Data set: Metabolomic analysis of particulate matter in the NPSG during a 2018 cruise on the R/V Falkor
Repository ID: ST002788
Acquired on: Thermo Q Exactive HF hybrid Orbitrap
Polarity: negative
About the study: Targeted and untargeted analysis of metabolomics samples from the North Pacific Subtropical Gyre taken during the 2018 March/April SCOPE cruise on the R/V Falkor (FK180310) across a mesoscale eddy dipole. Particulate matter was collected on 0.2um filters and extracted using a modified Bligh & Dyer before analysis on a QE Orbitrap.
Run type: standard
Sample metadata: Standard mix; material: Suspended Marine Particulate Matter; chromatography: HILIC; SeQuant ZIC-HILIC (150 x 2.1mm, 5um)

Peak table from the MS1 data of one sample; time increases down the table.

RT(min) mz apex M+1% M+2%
3.34 198.923 1.9e5 - -
3.34 201.124 1.2e5 - -
3.35 129.018 3.3e5 - -
3.35 80.011 1.3e5 - -
3.35 303.145 1.3e5 - -
3.37 239.056 2.9e5 - -
3.37 196.910 2.2e5 - -
3.38 60.957 2.9e5 - -
3.38 61.009 1.3e5 - -
3.38 363.167 1.2e5 - -
3.38 215.165 1.0e5 - -
3.40 143.107 4.0e5 - -
3.40 157.086 1.6e5 - -
3.40 112.985 1.0e5 - -
3.41 171.138 2.7e5 - -
3.41 89.023 1.6e5 - -
3.41 245.140 9.8e4 - -
3.45 92.024 5.2e5 - -
3.45 95.024 1.9e5 - -
3.45 108.019 1.8e5 - -
3.45 61.005 1.7e5 - -
3.45 315.145 1.5e5 - -
3.45 263.114 1.3e5 - -
3.46 60.967 7.5e5 - -
3.46 257.140 1.3e5 - -
3.48 347.172 2.3e5 - -
3.48 249.098 2.2e5 - -
3.48 301.166 1.2e5 - -
3.49 90.970 4.4e5 - -
3.49 227.301 1.9e5 - -
3.49 261.098 1.0e5 - -
3.51 238.949 1.0e5 - -
3.52 61.009 1.6e5 - -
3.54 61.027 2.6e5 - -
3.54 101.023 1.2e5 - -
3.54 185.118 1.2e5 - -
3.58 311.169 6.6e5 - -
3.58 325.185 4.6e5 - -
3.58 60.957 2.3e5 - -
3.58 346.872 1.3e5 - -
3.58 328.906 1.2e5 - -
3.58 128.034 9.9e4 - -
3.60 117.928 1.7e5 - -
3.60 243.087 1.0e5 - -
3.62 68.013 6.8e5 - -
3.62 130.040 6.2e5 - -
3.62 159.067 5.2e5 - -
3.62 131.035 4.7e5 - -
3.62 157.051 4.3e5 - -
3.62 111.055 4.2e5 - -
3.62 124.051 4.2e5 - -
3.62 122.035 3.7e5 - -
3.62 96.056 2.9e5 - -
3.62 173.082 2.8e5 - -
3.62 137.035 2.7e5 - -
3.62 198.078 2.1e5 - -
3.62 134.981 1.3e5 - -
3.62 247.119 1.1e5 - -
3.63 92.024 7.9e5 - -
3.63 148.051 5.2e5 - -
3.63 110.035 3.5e5 - -
3.63 97.040 2.5e5 - -
3.63 172.976 1.9e5 - -
3.63 190.974 1.3e5 - -
3.63 157.015 1.2e5 - -
3.65 118.040 5.2e5 - -
3.65 136.051 5.0e5 - -
3.65 121.051 5.0e5 - -
3.65 171.067 4.8e5 - -
3.65 163.062 4.8e5 - -
3.65 150.066 4.3e5 - -
3.65 186.078 4.1e5 - -
3.65 147.067 3.8e5 - -
3.65 133.051 3.6e5 - -
3.65 189.077 3.2e5 - -
3.65 162.067 3.1e5 - -
3.65 172.062 2.6e5 - -
3.65 144.056 2.3e5 - -
3.65 93.008 2.1e5 - -
3.65 121.040 1.9e5 - -
3.65 229.144 1.6e5 - -
3.65 60.974 1.4e5 - -
3.65 117.091 1.4e5 - -
3.65 99.925 1.4e5 - -
3.65 133.984 1.3e5 - -
3.65 61.010 1.2e5 - -
3.68 283.083 5.0e5 - -
3.69 60.967 6.3e5 - -
3.69 359.172 1.0e5 - -
3.71 297.153 7.8e5 - -
3.71 265.148 4.7e5 - -
3.71 60.016 3.4e5 - -
3.71 171.102 2.9e5 - -
3.71 227.201 1.9e5 - -
3.71 169.086 1.3e5 - -
3.71 117.055 1.2e5 - -
3.71 199.134 1.1e5 - -
3.71 200.173 9.9e4 - -
3.72 61.027 2.5e5 - -
3.72 60.974 1.5e5 - -
3.72 198.956 1.0e5 - -
3.74 84.008 1.7e5 - -
3.74 61.009 1.6e5 - -
3.75 101.023 1.3e5 - -
3.75 239.140 1.1e5 - -
3.78 263.114 1.5e5 - -
3.78 227.092 1.4e5 - -
3.80 60.870 6.2e5 - -
3.80 331.177 1.5e5 - -
3.81 328.906 1.2e5 - -
3.83 333.156 3.3e5 - -
3.84 61.027 2.5e5 - -
3.84 305.125 1.3e5 - -
3.86 60.967 4.2e5 - -
3.86 175.062 3.1e5 - -
3.86 266.090 1.7e5 - -
3.86 61.004 1.5e5 - -
3.86 261.135 1.1e5 - -
3.87 61.036 2.6e5 - -
3.87 113.060 2.0e5 - -
3.87 192.913 1.9e5 - -
3.87 213.073 1.5e5 - -
3.87 134.960 9.8e4 - -
3.89 105.045 7.5e5 - -
3.89 148.051 7.4e5 - -
3.89 134.035 7.0e5 - -
3.89 163.062 6.6e5 - -
3.89 131.035 6.6e5 - -
3.89 81.045 6.4e5 - -
3.89 65.997 6.3e5 - -
3.89 130.040 6.2e5 - -
3.89 150.066 6.2e5 - -
3.89 157.051 6.1e5 - -
3.89 159.066 6.1e5 - -
3.89 123.055 5.8e5 - -
3.89 121.051 5.5e5 - -
3.89 186.078 5.4e5 - -
3.89 118.040 5.4e5 - -
3.89 111.055 5.1e5 - -
3.89 133.051 5.0e5 - -
3.89 95.024 4.8e5 - -
3.89 110.035 4.8e5 - -
3.89 147.067 4.6e5 - -
3.89 107.024 4.5e5 - -
3.89 124.051 4.5e5 - -
3.89 138.066 4.4e5 - -
3.89 122.035 4.1e5 - -
3.89 108.019 3.9e5 - -
3.89 99.019 3.5e5 - -
3.89 149.046 3.4e5 - -
3.89 97.040 2.8e5 - -
3.89 90.009 2.7e5 - -
3.89 121.040 2.6e5 - -
3.89 98.024 2.6e5 - -
3.89 108.056 2.6e5 - -
3.89 93.008 2.5e5 - -
3.89 125.035 2.4e5 - -
3.89 144.056 2.3e5 - -
3.89 187.062 2.2e5 - -
3.89 100.039 1.7e5 - -
3.89 96.008 1.7e5 - -
3.89 191.093 1.4e5 - -
3.89 72.992 1.4e5 - -
3.89 117.928 1.4e5 - -
3.89 278.133 1.1e5 - -
3.89 245.140 1.0e5 - -
3.90 135.050 1.5e5 - -
3.90 133.984 1.4e5 - -
3.92 107.933 1.4e5 - -
3.93 201.113 2.0e5 - -
3.93 194.910 1.4e5 - -
3.95 227.303 1.9e5 - -
3.96 110.975 5.9e5 - -
3.96 61.002 3.5e5 - -
3.98 277.130 7.1e5 - -
3.98 243.087 1.2e5 - -
4.01 101.023 1.4e5 - -
4.01 117.055 1.1e5 - -
4.02 273.099 1.9e5 - -
4.02 157.086 1.4e5 - -
4.02 287.114 1.1e5 - -
4.04 60.869 5.7e5 - -
4.05 60.974 1.6e5 - -
4.07 120.056 4.9e5 - -
4.07 171.067 4.0e5 - -
4.07 157.051 3.1e5 - -
4.07 257.140 1.4e5 - -
4.07 213.088 1.4e5 - -
4.07 303.145 1.4e5 - -
4.07 172.062 1.4e5 - -
4.07 216.089 1.2e5 - -
4.07 80.011 1.0e5 - -
4.08 123.055 3.1e5 - -
4.08 214.080 1.6e5 - -
4.10 100.039 1.5e5 - -
4.10 61.009 1.5e5 - -
4.13 82.953 1.7e5 - -
4.14 198.078 1.2e5 - -
4.14 134.071 1.1e5 - -
4.16 80.964 6.5e5 - -
